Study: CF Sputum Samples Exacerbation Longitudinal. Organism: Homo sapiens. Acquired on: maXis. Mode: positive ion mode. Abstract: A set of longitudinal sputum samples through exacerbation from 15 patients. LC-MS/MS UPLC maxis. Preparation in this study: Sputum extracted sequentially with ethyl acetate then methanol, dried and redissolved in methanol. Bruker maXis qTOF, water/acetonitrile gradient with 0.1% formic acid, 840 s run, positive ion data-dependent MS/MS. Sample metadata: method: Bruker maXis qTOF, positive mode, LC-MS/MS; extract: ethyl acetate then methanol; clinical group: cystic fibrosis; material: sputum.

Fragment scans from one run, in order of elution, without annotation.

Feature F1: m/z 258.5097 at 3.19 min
253.1641 (52), 252.9530 (54), 242.1974 (36), 237.9536 (62), 236.9498 (100), 235.9524 (32), 234.9427 (46), 218.9447 (80), 216.9467 (31), 212.9218 (39), 210.0825 (33), 202.9612 (40), 200.9279 (77), 198.9335 (32), 182.9609 (34), 133.9800 (50), 120.0830 (49), 113.0753 (52), 112.0912 (33), 103.0583 (37), 102.9937 (32), 97.9944 (42)

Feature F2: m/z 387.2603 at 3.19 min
356.1295 (41), 350.8909 (39), 346.1575 (38), 341.8057 (48), 340.2621 (39), 334.8640 (39), 312.9172 (51), 303.6841 (38), 294.1867 (39), 290.7208 (65), 263.1450 (62), 258.1246 (39), 253.1638 (56), 247.1898 (74), 243.1973 (38), 233.0298 (38), 219.1110 (45), 197.9430 (38), 193.1065 (46), 173.1362 (53), 129.1044 (100), 120.0814 (66)

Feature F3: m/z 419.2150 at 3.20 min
411.2191 (26), 390.1077 (26), 377.8897 (24), 374.1958 (29), 362.2284 (33), 357.8065 (32), 357.7049 (31), 356.1220 (25), 354.8499 (26), 346.8021 (28), 345.6726 (24), 300.1898 (28), 243.1395 (29), 201.1312 (34), 188.0737 (36), 187.1116 (34), 143.1187 (32), 142.0849 (27), 136.0779 (24), 132.1038 (24), 129.1043 (100), 120.0796 (32)

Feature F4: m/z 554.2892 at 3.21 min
371.1924 (39), 336.1560 (18), 319.1444 (29), 318.1488 (45), 288.1599 (19), 277.1255 (15), 275.1775 (15), 271.1515 (14), 270.1466 (35), 267.1384 (46), 201.1259 (67), 189.0888 (91), 174.1329 (19), 173.1307 (100), 171.0794 (31), 166.0872 (44), 161.0945 (25), 143.0832 (24), 136.0780 (23), 128.1108 (14), 120.0806 (24), 116.0693 (22)

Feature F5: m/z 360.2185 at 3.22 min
338.9145 (10), 336.1702 (10), 332.0813 (9), 299.7777 (10), 281.1207 (11), 271.1089 (12), 254.1658 (9), 251.1633 (14), 238.0921 (10), 229.1274 (13), 215.1443 (28), 213.1251 (9), 209.1066 (13), 202.1258 (17), 201.1252 (100), 199.1095 (12), 187.1245 (9), 184.1013 (15), 160.1013 (10), 129.1047 (11), 120.0816 (21), 110.0722 (12)

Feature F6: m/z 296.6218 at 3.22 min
284.0930 (61), 278.9082 (67), 275.0719 (58), 272.9141 (67), 270.9286 (63), 270.9057 (58), 267.9233 (61), 259.9214 (60), 243.0080 (57), 228.1101 (60), 226.0871 (56), 224.8962 (62), 222.9307 (60), 222.8862 (61), 216.9072 (71), 214.9231 (100), 209.1115 (63), 194.8833 (64), 179.0784 (62), 168.1190 (67), 120.0851 (83), 103.0543 (87)

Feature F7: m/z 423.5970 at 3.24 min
414.2515 (30), 412.2325 (32), 398.2810 (26), 396.3986 (25), 359.6607 (26), 354.2691 (31), 336.1447 (24), 320.1711 (25), 316.6908 (31), 311.1390 (33), 299.2143 (36), 290.0783 (24), 285.1896 (24), 283.1505 (33), 243.1508 (31), 237.1266 (32), 188.1305 (29), 186.1256 (29), 166.0898 (36), 159.0806 (24), 130.0940 (24), 129.1012 (100)

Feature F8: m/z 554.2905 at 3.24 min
501.7668 (50), 484.3253 (42), 455.7436 (43), 452.4907 (33), 431.2651 (33), 403.7149 (34), 391.0478 (36), 382.6672 (33), 371.2379 (48), 370.6974 (37), 267.1433 (48), 249.1345 (33), 249.1259 (45), 215.1375 (47), 201.1253 (82), 189.0900 (34), 173.1280 (57), 171.1167 (100), 167.0858 (37), 161.0985 (33), 136.0763 (33), 91.0550 (33)

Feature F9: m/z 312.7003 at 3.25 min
298.8997 (45), 295.9279 (74), 288.9340 (52), 278.9063 (49), 270.2039 (49), 251.0759 (43), 249.1362 (43), 239.0903 (41), 235.1307 (48), 225.1770 (67), 221.9305 (49), 211.0644 (52), 195.9182 (42), 190.0571 (49), 179.0464 (43), 168.0571 (49), 156.0810 (66), 121.0849 (42), 120.0813 (100), 114.0955 (41), 107.0501 (53), 97.0667 (41)

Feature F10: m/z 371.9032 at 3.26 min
369.3002 (17), 354.9029 (23), 348.1498 (15), 338.8667 (15), 328.8542 (16), 302.2132 (15), 275.7754 (16), 242.1524 (18), 235.1002 (16), 235.0606 (16), 229.1588 (43), 217.0772 (24), 215.1442 (38), 189.1231 (19), 188.1523 (17), 185.1300 (43), 171.1152 (26), 157.1356 (100), 143.1203 (54), 141.1044 (33), 132.1055 (23), 103.0543 (15)

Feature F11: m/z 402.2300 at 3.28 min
384.2019 (31), 376.1933 (13), 373.2402 (16), 361.1610 (14), 326.1853 (18), 324.1958 (19), 321.9113 (14), 303.1086 (15), 302.6688 (24), 302.1682 (31), 293.1661 (21), 254.1642 (41), 230.1586 (14), 203.1042 (15), 199.1842 (15), 187.1082 (19), 185.1452 (14), 174.1310 (26), 173.1304 (100), 120.0817 (15), 116.0661 (17), 112.0765 (15)

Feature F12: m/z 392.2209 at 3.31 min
380.0438 (29), 364.1475 (29), 352.1446 (36), 348.2007 (28), 340.6917 (29), 327.1645 (30), 322.0934 (28), 312.8844 (32), 299.2060 (31), 294.9120 (33), 284.8739 (30), 281.1087 (28), 263.1413 (38), 259.1479 (29), 235.1194 (60), 215.0645 (37), 167.0318 (35), 158.0506 (32), 149.0233 (100), 120.0796 (39), 110.0726 (43), 97.0294 (31)

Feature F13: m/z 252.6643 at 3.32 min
245.0849 (45), 234.9419 (100), 231.0320 (45), 224.1090 (50), 221.9305 (59), 216.9393 (89), 212.9476 (45), 212.9218 (45), 198.9539 (58), 195.9126 (47), 194.9437 (53), 193.0097 (50), 191.9378 (58), 173.9316 (51), 168.9354 (48), 160.9966 (51), 159.0354 (57), 142.0517 (57), 129.1061 (89), 121.1046 (47), 120.0840 (84), 115.9610 (48)

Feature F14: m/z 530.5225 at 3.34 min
527.7870 (22), 527.2979 (20), 518.4966 (22), 508.8575 (20), 505.1919 (20), 476.2636 (30), 458.1855 (31), 427.7305 (20), 415.1715 (22), 408.8294 (34), 384.9285 (21), 380.1987 (20), 359.1442 (21), 284.1232 (20), 277.0531 (40), 276.0430 (100), 264.1423 (25), 263.1439 (97), 260.1301 (22), 186.0942 (24), 120.0848 (26), 113.0711 (20)

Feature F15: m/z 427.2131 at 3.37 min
421.1825 (39), 388.3291 (44), 368.1995 (39), 359.3900 (59), 358.3714 (42), 330.8964 (42), 299.9087 (41), 292.1054 (41), 279.1235 (39), 278.7978 (42), 270.0874 (38), 253.1690 (100), 247.1142 (39), 246.1422 (40), 216.0404 (42), 181.1081 (39), 157.1358 (44), 141.1048 (38), 136.0791 (49), 129.1056 (42), 120.0822 (79), 110.0744 (44)

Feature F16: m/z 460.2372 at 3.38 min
414.2380 (36), 402.1692 (34), 398.8591 (34), 396.7077 (25), 356.2835 (25), 343.1835 (24), 339.1450 (34), 325.2371 (23), 285.0894 (23), 274.1228 (23), 271.1482 (35), 233.1154 (100), 231.1673 (52), 229.1476 (27), 228.1407 (28), 200.1414 (31), 187.1097 (55), 173.1283 (31), 159.0927 (41), 130.0679 (64), 129.1044 (46), 118.0864 (77)

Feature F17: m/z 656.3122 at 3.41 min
613.7123 (47), 596.2990 (45), 592.8116 (46), 542.7649 (48), 521.7691 (49), 519.7254 (50), 499.2867 (43), 477.5473 (47), 477.1734 (43), 441.2245 (48), 428.2570 (69), 424.6573 (46), 422.1674 (45), 337.0940 (44), 328.1958 (100), 230.1646 (45), 217.1153 (70), 214.1223 (58), 190.0845 (45), 188.0777 (44), 187.1463 (57), 145.0945 (48)

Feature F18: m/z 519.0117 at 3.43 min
512.9196 (41), 507.5039 (58), 505.2277 (38), 498.6510 (36), 498.4974 (45), 480.4862 (52), 451.4990 (93), 444.8629 (38), 442.4901 (55), 438.2031 (55), 424.4863 (42), 368.6617 (41), 348.1599 (39), 345.1880 (39), 272.1650 (37), 235.0270 (39), 233.1149 (40), 231.1681 (54), 229.1591 (49), 136.0772 (100), 132.1025 (49), 129.1039 (55)

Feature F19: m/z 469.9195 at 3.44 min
463.1790 (39), 450.1943 (44), 434.7023 (40), 420.6720 (100), 412.1906 (45), 403.2751 (41), 399.8852 (43), 389.8523 (42), 385.1785 (46), 367.0624 (40), 360.1255 (46), 350.1494 (39), 347.1913 (44), 291.1538 (41), 290.0749 (44), 264.1740 (40), 245.1783 (39), 211.1106 (40), 182.0829 (88), 172.0720 (43), 165.0600 (43), 136.0765 (40)

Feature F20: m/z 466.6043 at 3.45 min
464.6622 (55), 428.8508 (52), 416.2021 (54), 410.2390 (63), 408.7818 (50), 408.3909 (49), 408.2713 (57), 401.2054 (54), 392.2402 (100), 388.9019 (79), 376.6566 (55), 372.1646 (55), 352.0550 (54), 349.7176 (49), 336.9113 (55), 331.7912 (54), 323.0728 (51), 215.1443 (99), 182.0882 (83), 141.1010 (67), 136.0774 (73), 120.0830 (73)

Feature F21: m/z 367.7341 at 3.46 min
352.2044 (49), 350.1718 (48), 333.6680 (49), 333.3736 (47), 310.1446 (49), 294.0986 (45), 288.9337 (50), 285.1237 (48), 263.9509 (45), 260.9138 (87), 246.7264 (55), 246.1079 (53), 243.1259 (45), 241.1347 (50), 231.9404 (49), 227.1192 (52), 209.1086 (56), 201.1315 (51), 175.9363 (52), 136.0766 (100), 130.0686 (50), 129.1031 (95)

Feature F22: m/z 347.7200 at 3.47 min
344.1697 (28), 326.7678 (30), 308.9121 (28), 302.1551 (29), 297.9027 (30), 291.9033 (27), 285.1271 (28), 265.9334 (28), 260.9217 (31), 252.1550 (37), 252.0536 (40), 251.1523 (100), 249.1771 (31), 242.1512 (38), 223.1599 (87), 218.9019 (27), 214.1549 (36), 203.1438 (36), 178.1335 (41), 176.1101 (41), 136.0758 (38), 110.0725 (100)

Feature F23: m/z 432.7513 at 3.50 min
423.6654 (40), 416.8439 (40), 407.0929 (40), 395.0407 (37), 394.2341 (38), 384.1753 (39), 351.1519 (40), 336.8054 (40), 321.0513 (39), 312.9170 (37), 302.0943 (38), 300.2086 (39), 285.0162 (36), 272.1221 (44), 243.1423 (38), 213.0990 (36), 203.0699 (50), 175.0677 (48), 173.1300 (38), 157.1013 (38), 136.0742 (36), 129.1024 (100)

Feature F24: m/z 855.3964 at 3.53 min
855.4030 (66), 798.9245 (39), 766.6918 (45), 754.6165 (45), 725.4100 (47), 720.2734 (40), 705.2002 (48), 680.7249 (43), 657.3960 (42), 650.9518 (48), 644.0729 (51), 644.0286 (100), 635.2963 (43), 625.3681 (42), 621.7998 (52), 479.2885 (48), 347.1802 (47), 341.1952 (44), 292.1088 (42), 257.1088 (45), 204.0941 (42), 136.0768 (43)

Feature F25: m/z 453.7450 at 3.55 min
417.2545 (40), 400.1675 (24), 397.6813 (15), 376.6991 (20), 352.2125 (23), 351.7089 (36), 343.1664 (20), 304.1735 (15), 302.1652 (24), 298.1434 (16), 288.2101 (18), 281.1160 (17), 280.1361 (19), 254.1673 (16), 230.0804 (74), 229.1614 (19), 202.1257 (22), 202.0845 (26), 201.1250 (22), 185.0551 (25), 184.0746 (22), 173.1314 (100)

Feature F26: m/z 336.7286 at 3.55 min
327.2188 (35), 316.1598 (31), 307.9055 (34), 299.2205 (55), 298.1157 (45), 295.8987 (32), 294.9083 (46), 290.8996 (34), 284.2406 (37), 279.1135 (35), 276.9009 (100), 260.8592 (34), 260.0562 (33), 253.1733 (32), 245.1254 (37), 242.9429 (32), 242.0999 (38), 241.0883 (37), 186.1077 (36), 172.1086 (31), 143.1258 (38), 110.0713 (32)

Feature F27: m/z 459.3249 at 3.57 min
448.2461 (24), 398.1678 (23), 368.2454 (28), 357.2157 (29), 352.0587 (24), 342.2290 (27), 311.1864 (23), 294.9764 (25), 274.8682 (30), 268.1188 (24), 260.1910 (24), 255.1277 (25), 239.1527 (26), 234.1533 (24), 233.1562 (41), 232.1071 (25), 207.0818 (24), 187.1490 (36), 174.0892 (34), 136.0732 (29), 120.0815 (100), 104.0527 (24)

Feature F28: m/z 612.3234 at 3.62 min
612.3209 (100), 608.8068 (65), 605.2029 (59), 604.8210 (70), 585.9846 (61), 554.2891 (67), 537.2107 (57), 530.2314 (60), 528.8986 (63), 528.1483 (58), 527.6636 (56), 524.3407 (63), 498.7698 (63), 472.2701 (64), 442.7350 (59), 426.2007 (56), 399.3759 (58), 375.2674 (72), 325.1840 (90), 292.0816 (74), 242.1908 (65), 159.0806 (60)

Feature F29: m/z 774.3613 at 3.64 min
759.3802 (24), 732.2550 (23), 701.4845 (30), 696.6908 (33), 651.3327 (26), 588.3669 (27), 572.2280 (57), 554.2150 (23), 503.1991 (28), 502.2020 (31), 501.1897 (85), 474.2261 (31), 471.2333 (24), 388.1003 (100), 372.0897 (24), 361.1005 (31), 359.1517 (22), 273.0720 (44), 231.0634 (31), 217.1534 (23), 215.1025 (22), 157.1044 (27)

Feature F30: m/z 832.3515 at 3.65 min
822.3598 (17), 802.8952 (17), 801.4634 (16), 797.3389 (19), 771.7036 (22), 765.0671 (24), 739.8681 (25), 622.0579 (25), 602.3372 (17), 536.1872 (18), 441.2914 (20), 432.1625 (17), 397.1677 (22), 389.1806 (17), 375.7688 (25), 370.6974 (17), 345.2324 (23), 326.1565 (17), 244.1293 (22), 230.1706 (23), 229.1580 (100), 187.1055 (19)

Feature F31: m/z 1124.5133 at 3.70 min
1124.5117 (100), 1122.8344 (24), 1096.3967 (29), 1087.6105 (20), 1080.8019 (25), 1058.3732 (18), 1045.0005 (17), 962.6373 (30), 953.0472 (17), 937.3655 (24), 928.2056 (18), 927.6176 (17), 915.2815 (22), 895.5976 (29), 870.6931 (17), 850.4697 (21), 748.2935 (19), 473.2645 (20), 418.2103 (20), 366.1356 (42), 208.0939 (23), 135.0063 (25)

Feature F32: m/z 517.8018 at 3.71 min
507.4982 (62), 498.5082 (57), 457.8235 (56), 452.8718 (60), 451.4950 (100), 439.4080 (56), 437.2039 (77), 435.6738 (56), 433.8728 (55), 394.1235 (61), 392.9233 (71), 383.2885 (80), 378.6755 (55), 319.1571 (61), 279.1734 (56), 278.1511 (64), 202.0861 (55), 190.0955 (57), 185.1127 (55), 161.0900 (58), 120.0840 (91), 118.0881 (59)

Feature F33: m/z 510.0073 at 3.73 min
498.7198 (26), 487.7256 (27), 473.8188 (28), 441.1660 (33), 438.1740 (29), 414.2556 (26), 388.9045 (41), 381.2570 (64), 379.3535 (26), 377.2207 (32), 370.8897 (31), 353.2590 (49), 332.8687 (33), 299.9121 (26), 278.1236 (29), 268.1686 (80), 242.1061 (29), 187.1174 (26), 132.1024 (49), 129.1050 (44), 127.0872 (42), 120.0814 (100)

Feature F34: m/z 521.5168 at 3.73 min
507.5086 (41), 507.5017 (31), 501.7489 (20), 498.4991 (56), 489.9918 (26), 455.8158 (19), 452.3806 (22), 451.5002 (63), 444.7305 (24), 442.4897 (30), 439.2202 (22), 433.4874 (20), 428.7354 (21), 424.4709 (19), 358.2622 (23), 330.9181 (21), 279.1726 (20), 243.1355 (26), 215.1393 (19), 212.1471 (21), 159.0806 (19), 120.0838 (100)

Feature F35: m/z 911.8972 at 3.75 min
911.8932 (72), 909.9766 (65), 902.7828 (53), 898.8704 (59), 894.0974 (68), 888.0852 (58), 879.6126 (66), 840.3144 (54), 777.0146 (72), 738.0720 (60), 735.3333 (53), 714.3197 (61), 622.0331 (58), 583.3138 (52), 576.2074 (56), 555.2385 (57), 541.9214 (94), 532.2543 (61), 516.3029 (100), 457.2531 (56), 444.1180 (71), 423.2026 (60)

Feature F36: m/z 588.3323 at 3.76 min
588.3344 (95), 586.4086 (63), 555.3182 (64), 527.7733 (93), 501.8158 (64), 478.3436 (71), 476.7474 (68), 448.7645 (73), 441.8393 (66), 381.6984 (77), 369.1166 (65), 335.1711 (69), 317.1614 (70), 265.1305 (73), 261.1619 (71), 247.1549 (67), 233.1740 (91), 215.1404 (93), 185.1303 (92), 182.0882 (82), 173.1309 (64), 129.1008 (100)

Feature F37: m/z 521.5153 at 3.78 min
498.9952 (51), 498.5034 (100), 496.2629 (31), 484.3472 (35), 481.7316 (34), 480.4786 (55), 473.1086 (30), 451.9955 (57), 451.4915 (36), 442.6638 (29), 442.4962 (43), 424.4730 (58), 406.9965 (29), 403.1632 (30), 378.6871 (29), 339.9918 (33), 279.1694 (32), 274.1254 (31), 215.1419 (63), 198.1306 (35), 155.1194 (32), 132.1021 (49)

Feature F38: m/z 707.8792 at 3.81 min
707.8770 (64), 689.4030 (44), 679.3547 (44), 641.3236 (83), 640.8304 (100), 637.9526 (50), 637.8270 (46), 592.8019 (44), 584.2804 (52), 583.4628 (45), 576.3459 (46), 524.2724 (49), 430.1578 (66), 415.2605 (75), 413.2547 (96), 362.1867 (43), 350.1867 (43), 347.0542 (49), 285.2077 (45), 260.1044 (48), 231.1810 (89), 143.1116 (45)

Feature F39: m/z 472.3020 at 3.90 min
463.2390 (49), 457.2063 (60), 434.8310 (57), 424.7128 (49), 413.2658 (57), 402.6679 (85), 390.0763 (46), 382.8424 (54), 370.9006 (49), 364.8656 (50), 356.6855 (57), 329.8907 (46), 293.1199 (47), 288.8864 (51), 259.1167 (47), 256.1046 (58), 244.9353 (47), 242.0937 (51), 167.0961 (48), 166.0840 (95), 136.0798 (47), 132.1066 (100)

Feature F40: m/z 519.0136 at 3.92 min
511.0283 (37), 508.0049 (54), 507.4921 (65), 498.4982 (94), 480.4892 (100), 477.3038 (42), 460.5187 (43), 445.9022 (39), 442.4902 (50), 438.9575 (43), 426.3939 (37), 424.4827 (69), 401.2674 (38), 395.4871 (41), 389.8201 (40), 346.1427 (39), 263.1451 (59), 254.2099 (44), 230.1556 (40), 225.2008 (38), 211.1193 (46), 159.0957 (40)

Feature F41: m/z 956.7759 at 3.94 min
956.7803 (33), 914.5411 (36), 902.9682 (36), 880.2443 (52), 840.1933 (33), 829.9736 (37), 819.3948 (42), 806.6779 (36), 798.3677 (31), 709.8587 (45), 698.4149 (29), 687.7580 (43), 658.2637 (36), 647.9544 (39), 441.1660 (33), 438.7032 (33), 356.0544 (29), 348.1005 (47), 338.2899 (43), 337.2779 (100), 206.0892 (41), 138.0502 (37)

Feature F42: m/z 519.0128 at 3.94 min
507.5045 (34), 502.7882 (21), 498.9882 (22), 498.5024 (84), 484.5137 (21), 480.4861 (23), 464.7780 (24), 451.4984 (100), 447.1302 (24), 442.4886 (21), 424.4925 (23), 415.0012 (24), 408.6645 (22), 392.1584 (24), 339.9832 (23), 291.1368 (21), 263.1426 (75), 226.1342 (21), 201.1253 (21), 153.0714 (28), 130.0713 (25), 102.0506 (22)

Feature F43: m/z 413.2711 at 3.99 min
377.1976 (38), 370.9772 (39), 370.8873 (100), 368.0048 (49), 364.8580 (42), 360.0197 (39), 352.8777 (56), 351.8820 (50), 350.8835 (52), 335.8716 (43), 334.8624 (65), 329.8908 (37), 317.8559 (58), 314.8591 (51), 300.9021 (37), 292.9037 (40), 291.8300 (53), 276.8704 (43), 272.1224 (44), 163.1501 (38), 159.0957 (36), 119.0525 (38)

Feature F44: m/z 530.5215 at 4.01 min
524.2678 (63), 510.0255 (65), 502.8373 (69), 499.1311 (64), 498.4922 (64), 497.1589 (57), 484.8511 (65), 452.0294 (69), 444.9950 (59), 437.0166 (73), 432.4273 (74), 406.6553 (56), 404.0269 (62), 394.1354 (57), 380.3659 (56), 356.3812 (56), 285.2078 (61), 243.1322 (65), 213.1658 (56), 187.1460 (100), 130.1031 (56), 97.9885 (85)

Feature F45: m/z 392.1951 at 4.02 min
392.1938 (23), 376.8923 (22), 368.8873 (35), 358.8915 (27), 351.8683 (25), 351.1605 (24), 341.6549 (26), 339.0334 (25), 337.7630 (25), 329.4030 (29), 327.1457 (24), 324.8496 (23), 312.9139 (39), 308.8492 (25), 292.3640 (26), 278.8941 (24), 270.1166 (22), 256.1046 (23), 254.9370 (26), 168.0416 (22), 166.0609 (26), 149.0243 (100)

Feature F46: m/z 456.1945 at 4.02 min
456.1930 (68), 431.6951 (24), 407.1618 (24), 406.6543 (42), 402.1649 (29), 397.6517 (31), 378.4587 (24), 377.6705 (64), 375.1556 (26), 363.6616 (22), 359.8876 (32), 357.8442 (28), 354.0669 (22), 353.9208 (36), 350.1124 (37), 333.3446 (23), 329.1357 (32), 327.1133 (22), 320.6604 (34), 320.1597 (32), 159.0939 (33), 130.0531 (100)

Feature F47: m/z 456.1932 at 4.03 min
456.1953 (92), 453.6880 (23), 411.1909 (29), 407.6794 (25), 406.6589 (44), 397.6569 (33), 389.1610 (23), 385.8897 (24), 383.6606 (22), 377.6728 (100), 355.4200 (23), 335.7690 (27), 332.9014 (22), 328.1384 (34), 323.1730 (24), 320.1632 (27), 304.1178 (22), 158.0506 (22), 130.0533 (32), 120.0818 (22), 97.0721 (21), 91.0550 (21)

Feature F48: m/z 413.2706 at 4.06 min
392.6630 (57), 370.8791 (90), 368.8827 (76), 352.8724 (85), 342.4020 (52), 341.3791 (54), 337.8179 (62), 334.8638 (100), 324.8460 (57), 316.8586 (65), 314.8609 (69), 310.9163 (91), 298.0710 (58), 285.0969 (54), 283.3555 (55), 275.8878 (63), 274.8937 (84), 274.1089 (59), 258.0798 (61), 189.0202 (55), 170.0703 (55), 159.0906 (53)

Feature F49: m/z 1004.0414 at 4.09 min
1001.2951 (33), 951.8251 (33), 945.0117 (39), 944.0047 (100), 934.1389 (20), 922.7023 (24), 917.2755 (22), 916.6066 (27), 912.2194 (26), 903.7099 (29), 890.7086 (22), 887.6938 (21), 859.7112 (28), 832.6476 (34), 824.0786 (22), 821.7265 (29), 802.4329 (26), 784.2488 (22), 714.8038 (37), 358.1680 (21), 229.1543 (25), 86.9156 (31)

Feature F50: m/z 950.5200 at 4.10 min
877.4949 (39), 876.4567 (75), 777.9691 (35), 730.4092 (36), 729.3990 (53), 614.3329 (41), 583.2802 (45), 572.8276 (35), 572.3110 (35), 563.8157 (34), 514.7918 (39), 463.2219 (35), 458.2501 (36), 438.7282 (43), 415.2445 (35), 365.2079 (36), 342.1848 (35), 307.6685 (47), 225.9929 (37), 212.1152 (43), 136.0628 (44), 116.0728 (100)

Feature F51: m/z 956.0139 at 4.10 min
899.7358 (43), 891.4869 (39), 824.7586 (63), 760.4337 (51), 751.7436 (61), 743.3910 (40), 741.8813 (40), 730.4413 (39), 584.8193 (51), 583.3571 (50), 557.2944 (46), 515.2389 (40), 459.2439 (50), 458.2537 (38), 366.1555 (44), 359.1857 (46), 318.1497 (48), 261.1293 (43), 204.0941 (50), 195.1140 (50), 190.1257 (46), 116.0738 (100)

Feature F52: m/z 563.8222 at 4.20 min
548.9257 (61), 536.1872 (62), 507.5078 (95), 498.4956 (79), 494.7149 (60), 492.8595 (61), 480.4962 (63), 474.7767 (58), 443.0072 (58), 421.9058 (62), 397.2462 (62), 379.2293 (64), 352.2025 (59), 351.7083 (64), 339.1653 (54), 312.1653 (62), 302.1797 (80), 272.1388 (64), 250.1110 (63), 234.1491 (55), 215.1433 (100), 118.0857 (62)

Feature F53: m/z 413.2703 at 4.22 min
397.6755 (31), 394.8508 (31), 388.8928 (31), 372.8940 (36), 370.8850 (100), 366.8756 (32), 350.8829 (62), 334.8658 (53), 332.8645 (30), 330.8648 (32), 318.8869 (52), 314.9649 (30), 311.2075 (34), 298.9066 (30), 298.1398 (32), 296.0712 (36), 292.9133 (34), 268.8754 (32), 248.7437 (37), 175.0768 (35), 157.1362 (29), 120.0796 (31)

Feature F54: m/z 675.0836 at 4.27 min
666.0016 (77), 643.4210 (57), 631.3096 (54), 624.3384 (54), 603.7643 (60), 576.8095 (53), 557.3273 (59), 539.8293 (58), 480.2563 (59), 443.7322 (56), 435.3125 (53), 392.1505 (57), 300.2224 (68), 259.1135 (51), 249.1268 (52), 229.1232 (77), 202.0889 (52), 201.1328 (100), 187.1300 (58), 174.0933 (53), 157.0938 (52), 132.1084 (64)

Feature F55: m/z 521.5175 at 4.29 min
507.5137 (35), 506.7005 (23), 498.5018 (51), 489.1992 (29), 482.4963 (20), 480.4882 (21), 454.4996 (21), 452.0042 (24), 451.5006 (100), 446.3295 (21), 443.1957 (24), 433.4863 (24), 421.9998 (24), 403.7109 (26), 401.3670 (28), 339.9868 (29), 256.1364 (21), 207.1161 (21), 199.1517 (20), 170.9747 (22), 150.9636 (21), 132.1084 (20)

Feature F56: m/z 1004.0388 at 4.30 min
969.4106 (26), 962.9770 (27), 944.0043 (100), 926.2785 (37), 903.0699 (22), 894.5974 (23), 879.5949 (31), 866.0835 (25), 793.6848 (24), 759.0623 (23), 724.7081 (30), 539.2515 (23), 483.8481 (30), 389.2552 (25), 297.1303 (35), 287.1466 (26), 284.1970 (26), 272.1585 (32), 245.1347 (35), 242.1556 (31), 219.0963 (25), 101.0679 (30)

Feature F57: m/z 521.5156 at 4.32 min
519.3108 (45), 514.5073 (49), 507.5041 (62), 498.5039 (100), 480.5224 (51), 480.4930 (47), 472.8403 (47), 460.5102 (46), 453.8040 (52), 451.4982 (70), 443.5100 (49), 443.0020 (92), 442.4967 (81), 439.1452 (51), 431.2115 (48), 427.9734 (44), 426.8871 (44), 396.8901 (44), 395.4820 (79), 351.8683 (53), 339.8511 (47), 120.0796 (43)

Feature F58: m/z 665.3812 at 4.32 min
644.8325 (40), 607.3002 (42), 593.3669 (51), 593.0297 (41), 591.3735 (100), 573.3637 (36), 531.3089 (47), 472.6802 (39), 464.1861 (47), 448.7603 (43), 428.2878 (87), 428.1834 (48), 356.2459 (40), 312.1843 (39), 296.6845 (37), 282.1842 (55), 254.1940 (36), 216.9453 (40), 202.1313 (66), 201.1256 (81), 173.1310 (84), 120.0796 (37)

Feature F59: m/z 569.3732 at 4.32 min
519.0043 (10), 515.8715 (12), 513.2216 (10), 508.8333 (10), 470.2770 (10), 456.3213 (20), 455.3037 (14), 446.8004 (10), 405.7616 (9), 399.9011 (11), 398.7702 (13), 389.7696 (11), 342.2100 (23), 328.2285 (27), 242.1529 (26), 230.1624 (23), 229.1578 (100), 229.1227 (30), 216.1516 (9), 201.1259 (33), 185.1750 (10), 166.0840 (9)

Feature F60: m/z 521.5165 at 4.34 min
508.0139 (35), 507.5055 (78), 498.5029 (64), 489.9918 (55), 480.9980 (42), 480.4795 (68), 460.4974 (35), 455.8965 (41), 453.8337 (36), 442.4922 (100), 433.4779 (74), 432.4811 (38), 428.8920 (34), 425.4861 (35), 424.4861 (46), 422.8465 (47), 420.8722 (38), 417.8359 (39), 395.9929 (39), 389.2395 (37), 368.8834 (38), 332.8796 (34)

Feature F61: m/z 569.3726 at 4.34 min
564.7518 (36), 524.4182 (33), 519.5010 (33), 516.7965 (35), 509.9940 (35), 508.5124 (32), 507.5027 (34), 504.8117 (36), 495.3723 (34), 455.3010 (32), 446.8020 (35), 440.3304 (53), 417.3357 (32), 415.1512 (43), 410.2834 (32), 396.2639 (37), 391.7604 (39), 342.2010 (32), 229.1620 (100), 214.1607 (31), 203.0662 (32), 202.1285 (31)

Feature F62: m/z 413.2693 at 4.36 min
390.8589 (52), 374.1849 (50), 371.8863 (68), 370.8874 (100), 368.8978 (46), 352.8774 (67), 351.8945 (46), 335.8711 (68), 334.8610 (54), 332.8716 (74), 324.3476 (47), 318.8559 (46), 316.8529 (78), 313.2119 (47), 308.8596 (56), 294.9149 (52), 292.9042 (46), 290.9128 (48), 274.9003 (43), 271.9057 (67), 186.1702 (48), 180.0251 (44)

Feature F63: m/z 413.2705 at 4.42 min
390.1078 (29), 371.3607 (36), 370.8873 (92), 368.8897 (32), 357.8781 (31), 353.8701 (51), 352.8733 (100), 350.8784 (28), 343.8767 (39), 336.9004 (30), 334.8596 (42), 332.8723 (46), 322.8762 (37), 316.8576 (48), 283.8985 (27), 282.9068 (27), 280.8418 (30), 278.0506 (27), 258.8893 (43), 254.8544 (27), 214.9245 (29), 211.0413 (29)
